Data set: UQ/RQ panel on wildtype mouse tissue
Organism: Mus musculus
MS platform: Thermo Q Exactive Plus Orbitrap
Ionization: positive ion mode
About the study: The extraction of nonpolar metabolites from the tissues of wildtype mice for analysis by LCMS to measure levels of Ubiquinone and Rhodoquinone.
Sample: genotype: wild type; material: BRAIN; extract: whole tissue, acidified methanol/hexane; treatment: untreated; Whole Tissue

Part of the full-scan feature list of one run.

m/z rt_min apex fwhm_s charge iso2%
861.499 1.71 6.0e4 8 - -
831.553 1.71 3.4e4 2 - -
877.527 1.71 2.7e4 4 - -
764.527 1.72 7.5e4 2 - -
852.496 1.72 6.4e4 16 - -
902.595 1.72 4.3e4 1 - -
855.559 1.72 2.8e4 1 - -
816.549 1.72 8.1e4 4 - -
780.045 1.72 4.1e4 7 - -
863.525 1.72 3.9e4 9 - -
830.579 1.73 7.2e4 2 - -
847.539 1.73 3.3e4 1 - -
823.532 1.73 3.2e4 6 - -
866.516 1.73 3.0e4 3 - -
797.052 1.73 2.5e4 3 - -
903.572 1.73 2.7e4 5 - -
700.531 1.73 2.7e4 3 - -
864.536 1.74 3.3e4 3 - -
819.558 1.74 2.5e4 2 - -
867.530 1.74 2.5e4 3 - -
876.547 1.74 4.7e4 2 - -
853.515 1.74 3.3e4 2 - -
842.539 1.74 2.9e4 1 - -
831.565 1.75 3.9e4 1 - -
902.570 1.75 3.3e4 7 - -
906.624 1.75 4.6e4 3 - -
773.578 1.75 4.0e4 3 - -
877.528 1.75 3.0e4 3 - -
764.538 1.76 7.1e4 2 - -
830.582 1.76 6.6e4 2 - -
846.550 1.76 5.9e4 2 - -
792.050 1.76 2.9e4 3 - -
830.557 1.76 6.2e4 1 - -
892.494 1.76 2.8e4 5 - -
851.512 1.76 2.5e4 1 - -
765.530 1.76 3.9e4 2 - -
761.303 1.76 3.0e4 1 - -
925.515 1.76 2.7e4 21 - -
866.513 1.76 2.7e4 1 - -
816.569 1.77 8.1e4 1 - -
868.496 1.77 3.1e4 2 - -
853.503 1.77 3.1e4 2 - -
863.536 1.77 2.8e4 2 - -
874.501 1.77 3.2e4 3 - -
868.511 1.77 3.2e4 1 - -
764.513 1.77 6.3e4 1 - -
876.547 1.77 5.3e4 3 - -
874.479 1.78 4.2e4 5 - -
918.543 1.78 3.4e4 37 - -
875.499 1.78 2.7e4 8 - -
818.592 1.78 4.7e4 3 - -
789.620 1.79 6.6e4 6 - -
764.536 1.79 6.0e4 1 - -
829.553 1.79 4.2e4 2 - -
817.554 1.79 4.2e4 7 - -
854.548 1.79 3.3e4 1 - -
848.552 1.79 2.7e4 1 - -
773.579 1.80 4.0e4 4 - -
878.516 1.80 2.7e4 4 - -
912.554 1.80 2.9e4 2 - -
777.272 1.80 2.5e4 2 - -
819.566 1.80 2.8e4 2 - -
765.540 1.81 3.7e4 1 - -
831.558 1.81 3.5e4 3 - -
861.635 1.81 2.8e4 2 - -
764.536 1.82 5.7e4 1 - -
822.535 1.82 5.2e4 5 - -
761.877 1.82 3.3e4 2 - -
861.505 1.82 2.6e4 1 - -
908.529 1.82 2.4e4 1 - -
819.578 1.82 3.3e4 3 - -
764.509 1.83 6.4e4 6 - -
853.504 1.83 3.0e4 4 - -
906.621 1.83 4.7e4 5 - -
818.594 1.83 4.5e4 1 - -
761.303 1.83 3.7e4 6 - -
846.540 1.83 2.5e4 3 - -
820.543 1.83 5.4e4 2 - -
882.505 1.83 4.3e4 2 - -
881.506 1.83 4.2e4 6 - -
854.564 1.84 3.5e4 2 - -
803.573 1.84 4.8e4 4 - -
864.536 1.84 2.5e4 1 - -
872.556 1.84 2.4e4 8 - -
876.556 1.85 5.2e4 4 - -
862.530 1.85 4.0e4 7 - -
816.572 1.86 7.6e4 1 - -
882.517 1.86 3.8e4 2 - -
902.567 1.86 2.8e4 1 - -
848.551 1.86 2.8e4 1 - -
853.513 1.86 2.4e4 1 - -
900.544 1.87 2.4e4 1 - -
708.505 1.87 3.3e4 13 - -
850.546 1.87 3.3e4 3 - -
831.555 1.87 2.9e4 2 - -
864.543 1.87 2.5e4 1 - -
874.481 1.87 3.6e4 1 - -
776.324 1.87 4.3e4 2 - -
868.497 1.87 3.8e4 3 - -
819.588 1.87 3.6e4 3 - -
842.560 1.87 2.9e4 1 - -
854.567 1.87 2.8e4 1 - -
773.578 1.88 4.3e4 10 - -
820.556 1.88 6.3e4 3 - -
714.543 1.88 2.5e4 6 - -
760.877 1.89 5.5e4 1 - -
820.533 1.89 5.1e4 1 - -
829.550 1.89 3.7e4 11 - -
773.593 1.89 3.6e4 1 - -
892.503 1.89 2.9e4 10 - -
900.545 1.89 2.5e4 3 - -
919.543 1.89 2.5e4 2 - -
874.497 1.89 3.2e4 3 - -
853.502 1.89 3.1e4 9 - -
876.549 1.90 4.8e4 2 - -
654.551 1.90 2.8e4 3 - -
861.630 1.91 3.3e4 5 - -
821.540 1.91 3.2e4 4 - -
777.270 1.91 2.5e4 1 - -
882.513 1.91 3.5e4 3 - -
889.576 1.91 5.7e4 8 - -
906.620 1.91 5.0e4 10 - -
817.553 1.91 3.7e4 2 - -
848.572 1.91 2.5e4 1 - -
850.527 1.92 3.1e4 1 - -
742.548 1.92 3.1e4 6 - -
818.592 1.92 3.8e4 1 - -
831.552 1.92 3.3e4 1 - -
842.563 1.92 2.5e4 1 - -
780.042 1.92 2.5e4 3 - -
902.567 1.92 2.9e4 4 - -
776.323 1.92 3.9e4 5 - -
850.548 1.93 3.4e4 1 - -
929.778 1.93 2.9e4 23 - -
877.535 1.93 2.8e4 2 - -
874.504 1.93 3.0e4 1 - -
761.361 1.93 3.0e4 2 - -
764.529 1.93 5.4e4 4 - -
861.508 1.93 2.7e4 2 - -
830.560 1.93 5.0e4 3 1 -
928.765 1.93 3.6e4 1 - -
862.514 1.94 3.9e4 1 - -
692.526 1.94 2.9e4 10 - -
912.556 1.94 2.7e4 1 - -
748.541 1.94 8.7e4 3 - -
881.510 1.94 5.3e4 12 - -
803.569 1.94 4.2e4 2 - -
848.568 1.95 2.6e4 1 - -
816.552 1.95 8.2e4 10 - -
876.562 1.95 6.0e4 5 - -
852.502 1.95 4.2e4 4 - -
868.497 1.96 2.5e4 1 - -
861.633 1.96 3.5e4 3 - -
700.532 1.96 2.7e4 26 - -
748.541 1.96 8.3e4 1 - -
820.538 1.96 4.7e4 1 - -
830.559 1.96 5.7e4 2 - -
844.530 1.97 5.8e4 2 - -
874.497 1.97 3.6e4 10 - -
761.360 1.97 2.8e4 1 - -
765.536 1.97 4.1e4 12 - -
882.508 1.97 3.2e4 1 - -
637.553 1.97 7.5e4 75 - -
817.555 1.97 3.6e4 5 - -
850.549 1.97 3.5e4 2 - -
822.544 1.98 4.5e4 4 - -
868.512 1.98 2.7e4 2 - -
877.536 1.98 2.7e4 1 - -
855.575 1.98 2.5e4 1 - -
882.514 1.98 3.1e4 1 - -
892.518 1.98 3.1e4 1 - -
623.503 1.98 3.0e4 4 1 -
875.499 1.98 2.8e4 3 - -
878.545 1.98 2.7e4 1 - -
742.547 1.99 3.1e4 6 - -
872.560 1.99 2.6e4 1 - -
862.529 1.99 4.1e4 5 - -
877.544 2.00 2.7e4 1 - -
692.527 2.00 2.6e4 4 - -
752.841 2.00 3.6e4 36 - -
850.550 2.00 3.5e4 1 - -
831.554 2.00 3.3e4 3 - -
848.570 2.00 2.6e4 1 - -
868.501 2.00 2.9e4 2 - -
764.509 2.00 5.4e4 3 - -
823.533 2.00 3.4e4 1 - -
872.552 2.01 3.1e4 3 - -
892.504 2.01 2.6e4 1 - -
600.502 2.01 2.5e4 2 - -
738.558 2.02 3.2e4 5 - -
830.581 2.02 5.8e4 6 - -
911.564 2.02 2.7e4 1 - -
752.279 2.02 3.7e4 26 - -
853.511 2.03 2.8e4 1 - -
842.575 2.03 2.5e4 2 - -
830.559 2.03 5.3e4 1 - -
876.544 2.03 4.6e4 2 - -
862.525 2.03 3.0e4 5 - -
752.335 2.03 3.0e4 22 - -
852.500 2.04 4.0e4 5 - -
